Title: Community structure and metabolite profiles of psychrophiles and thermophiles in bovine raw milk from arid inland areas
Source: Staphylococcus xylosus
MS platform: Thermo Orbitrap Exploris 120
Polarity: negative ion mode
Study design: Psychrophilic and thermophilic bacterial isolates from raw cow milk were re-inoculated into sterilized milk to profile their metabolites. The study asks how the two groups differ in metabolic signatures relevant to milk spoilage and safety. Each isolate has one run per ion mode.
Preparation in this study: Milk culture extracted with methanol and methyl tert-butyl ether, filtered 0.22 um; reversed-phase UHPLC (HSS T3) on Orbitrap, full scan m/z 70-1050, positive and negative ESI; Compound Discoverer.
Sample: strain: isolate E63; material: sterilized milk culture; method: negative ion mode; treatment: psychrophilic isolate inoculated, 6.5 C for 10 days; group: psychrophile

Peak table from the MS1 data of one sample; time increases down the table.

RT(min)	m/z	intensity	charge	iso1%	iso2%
0.03	140.9863	1.8e4	-	-	-
0.05	112.9859	1.5e5	-	-	-
0.08	272.8646	1.4e4	-	-	-
0.08	195.8941	1.4e4	-	-	-
0.10	194.8909	2.8e4	-	-	-
0.11	114.9344	1.7e5	-	-	-
0.13	101.0247	1.2e5	-	-	-
0.14	179.0352	1.3e4	-	-	-
0.15	159.8928	2.4e4	-	-	-
0.15	116.9343	2.4e4	-	-	-
0.16	315.0215	1.3e4	-	-	-
0.16	271.8888	1.4e4	-	-	-
0.17	401.7630	1.8e4	-	-	-
0.17	398.7626	5.3e4	-	-	-
0.17	399.7634	3.5e4	-	-	-
0.18	194.9156	1.0e5	-	-	-
0.18	131.0352	3.4e4	-	-	-
0.19	134.8956	1.1e5	-	-	-
0.19	392.9134	1.4e4	-	-	-
0.19	292.8373	1.3e4	-	-	-
0.19	459.0455	1.3e4	-	-	-
0.19	154.9659	1.4e4	-	-	-
0.19	194.8829	1.3e4	-	-	-
0.20	114.9344	1.7e5	-	-	-
0.20	299.0990	1.7e4	-	-	-
0.21	295.8317	3.3e4	-	-	-
0.21	272.8912	3.3e4	-	-	-
0.21	101.0247	1.2e5	-	-	-
0.21	394.7649	3.8e4	1	29	-
0.21	402.7650	3.2e4	-	-	-
0.21	116.9245	2.8e4	-	-	-
0.22	397.7637	4.5e4	-	-	-
0.22	372.8087	2.2e4	-	-	-
0.23	396.7632	2.7e4	-	-	-
0.24	447.8490	1.6e4	-	-	-
0.24	404.8866	1.5e4	-	-	-
0.24	144.9161	1.4e4	-	-	-
0.24	390.8817	2.7e4	-	-	-
0.25	378.8155	1.4e4	-	-	-
0.26	194.9178	8.8e4	-	-	-
0.26	400.7633	6.6e4	-	-	-
0.26	116.9340	2.4e4	-	-	-
0.26	296.8299	1.4e4	-	-	-
0.26	287.9121	1.3e4	-	-	-
0.27	234.9220	1.6e4	-	-	-
0.27	220.9605	1.6e4	-	-	-
0.28	425.0709	1.4e4	-	-	-
0.28	311.9023	1.5e4	-	-	-
0.29	134.8949	1.2e5	-	-	-
0.29	194.9214	3.7e4	-	-	-
0.29	116.9335	2.1e4	-	-	-
0.29	194.8876	1.7e4	-	-	-
0.30	524.8269	2.0e4	-	-	-
0.30	193.0510	1.4e4	-	-	-
0.31	116.9234	2.2e4	-	-	-
0.32	112.9859	8.5e4	-	-	-
0.32	128.0356	5.2e4	-	-	-
0.32	198.9078	1.6e4	-	-	-
0.33	135.0316	1.4e4	-	-	-
0.35	194.8909	2.8e4	-	-	-
0.35	425.9896	1.8e4	-	-	-
0.37	112.9867	7.9e4	-	-	-
0.37	116.0719	3.2e4	-	-	-
0.37	116.9343	2.5e4	-	-	-
0.37	189.0409	1.9e4	-	-	-
0.37	468.8924	1.5e4	-	-	-
0.38	310.9026	4.8e4	-	-	-
0.38	194.9246	1.7e4	-	-	-
0.38	111.0203	7.1e4	-	-	-
0.39	272.8915	2.8e4	-	-	-
0.39	116.9236	2.0e4	-	-	-
0.39	278.9305	3.0e4	-	-	-
0.40	194.9214	2.9e4	-	-	-
0.40	312.8576	1.9e4	-	-	-
0.40	198.9015	1.7e4	-	-	-
0.42	287.9120	1.9e4	-	-	-
0.42	194.8875	1.5e4	-	-	-
0.42	174.9475	1.4e4	-	-	-
0.43	491.3421	2.5e4	1	41	-
0.44	336.8992	4.9e4	1	32	-
0.45	116.0720	4.1e4	-	-	-
0.45	219.9632	2.0e4	-	-	-
0.45	195.9154	1.3e4	-	-	-
0.45	132.9238	3.5e4	-	-	-
0.46	140.9864	2.4e4	-	-	-
0.46	115.9210	1.3e4	-	-	-
0.47	234.9220	1.4e4	-	-	-
0.47	114.9344	1.4e5	-	-	-
0.47	121.0298	4.0e4	-	-	-
0.47	194.9246	1.9e4	-	-	-
0.47	218.8529	1.3e4	-	-	-
0.48	116.9234	2.1e4	-	-	-
0.48	470.8600	1.6e4	-	-	-
0.50	272.8912	2.4e4	-	-	-
0.50	101.0247	1.2e5	-	-	-
0.50	255.8809	4.2e4	-	-	-
0.50	201.1134	1.3e4	-	-	-
0.51	194.8900	2.5e4	-	-	-
0.51	364.8897	1.8e4	-	-	-
0.51	472.8912	1.6e4	-	-	-
0.51	114.9344	1.3e5	-	-	-
0.51	134.8949	1.1e5	-	-	-
0.52	375.0061	3.0e4	-	-	-
0.54	194.9161	7.6e4	-	-	-
0.54	155.9472	1.4e4	-	-	-
0.55	111.0203	7.5e4	-	-	-
0.55	188.0649	1.4e4	-	-	-
0.55	198.9888	1.4e4	-	-	-
0.56	194.9219	3.0e4	-	-	-
0.56	312.8576	1.6e4	-	-	-
0.57	194.8909	2.5e4	-	-	-
0.57	211.9316	1.5e4	-	-	-
0.58	112.9866	6.9e4	-	-	-
0.58	194.9179	6.7e4	-	-	-
0.58	288.9094	3.7e4	-	-	-
0.59	330.9991	3.2e4	-	-	-
0.60	114.9343	1.3e5	-	-	-
0.61	127.0152	3.3e4	-	-	-
0.61	466.9739	1.4e4	-	-	-
0.62	195.9148	1.4e4	-	-	-
0.62	101.0247	1.1e5	1	8	-
0.62	349.0078	1.9e4	-	-	-
0.62	142.9989	1.3e4	-	-	-
0.63	173.0498	2.9e4	-	-	-
0.63	348.0124	3.8e4	-	-	-
0.63	116.9237	2.3e4	-	-	-
0.64	315.0213	1.6e4	-	-	-
0.64	404.8866	1.5e4	-	-	-
0.64	468.8594	1.4e4	-	-	-
0.65	248.9005	1.7e4	-	-	-
0.65	396.8660	1.6e4	-	-	-
0.66	217.8544	5.4e4	-	-	-
0.66	390.8332	2.6e4	-	-	-
0.66	320.9904	1.7e4	-	-	-
0.66	202.0362	1.7e4	-	-	-
0.66	190.0364	1.7e4	-	-	-
0.66	195.9139	1.6e4	-	-	-
0.66	384.8349	1.6e4	-	-	-
0.66	292.8374	1.5e4	-	-	-
0.66	226.9183	1.5e4	-	-	-
0.66	204.0518	1.4e4	-	-	-
0.66	350.8827	1.4e4	-	-	-
0.66	411.7833	1.3e4	-	-	-
0.66	164.9478	1.3e4	-	-	-
0.66	294.8317	1.2e5	-	-	-
0.66	152.9867	5.9e4	-	-	-
0.66	356.0196	3.6e4	-	-	-
0.66	376.8577	3.4e4	-	-	-
0.66	179.8831	2.7e4	-	-	-
0.66	191.0201	2.7e4	-	-	-
0.66	414.7825	2.5e4	-	-	-
0.66	315.8945	2.4e4	-	-	-
0.66	194.9279	2.2e4	-	-	-
0.66	317.8911	2.2e4	-	-	-
0.66	270.9259	2.0e4	-	-	-
0.66	356.8822	1.8e4	-	-	-
0.66	156.0670	1.8e4	-	-	-
0.66	373.0077	1.8e4	-	-	-
0.66	194.0464	1.8e4	-	-	-
0.66	186.0412	1.8e4	-	-	-
0.66	388.8330	1.8e4	-	-	-
0.66	140.9668	1.6e4	-	-	-
0.66	113.9369	1.5e4	-	-	-
0.66	286.9032	1.5e4	-	-	-
0.66	332.8041	1.4e4	-	-	-
0.66	353.8828	1.4e4	-	-	-
0.67	133.0146	1.1e5	-	-	-
0.67	295.8317	4.3e4	-	-	-
0.67	182.9975	4.1e4	-	-	-
0.67	195.8601	3.6e4	-	-	-
0.67	299.9824	3.2e4	-	-	-
0.67	154.9660	3.2e4	-	-	-
0.67	372.8083	3.1e4	1	38	-
0.67	394.8685	2.7e4	-	-	-
0.67	216.0517	2.4e4	-	-	-
0.67	364.8800	2.2e4	-	-	-
0.67	103.0040	1.9e4	-	-	-
0.67	412.7820	1.9e4	-	-	-
0.67	218.8530	1.7e4	-	-	-
0.67	160.0255	1.6e4	-	-	-
0.67	252.9152	1.5e4	-	-	-
0.67	333.8056	1.5e4	-	-	-
0.67	203.0201	1.4e4	-	-	-
0.67	196.8855	1.3e4	-	-	-
0.67	168.9817	9.6e4	-	-	-
0.67	194.9973	7.2e4	-	-	-
0.67	274.8903	4.4e4	-	-	-
0.67	184.9587	4.2e4	-	-	-
0.67	172.9391	3.7e4	-	-	-
0.67	214.8597	3.7e4	-	-	-
0.67	411.0244	3.4e4	-	-	-
0.67	171.9109	2.7e4	-	-	-
0.67	387.8339	1.7e4	-	-	-
0.67	167.0026	1.6e4	-	-	-
0.67	200.9867	1.4e4	-	-	-
0.67	205.0356	1.3e4	-	-	-
0.68	147.0302	7.3e4	-	-	-
0.68	192.8946	2.3e4	-	-	-
0.68	409.0453	1.9e4	-	-	-
0.68	189.0774	1.4e4	-	-	-
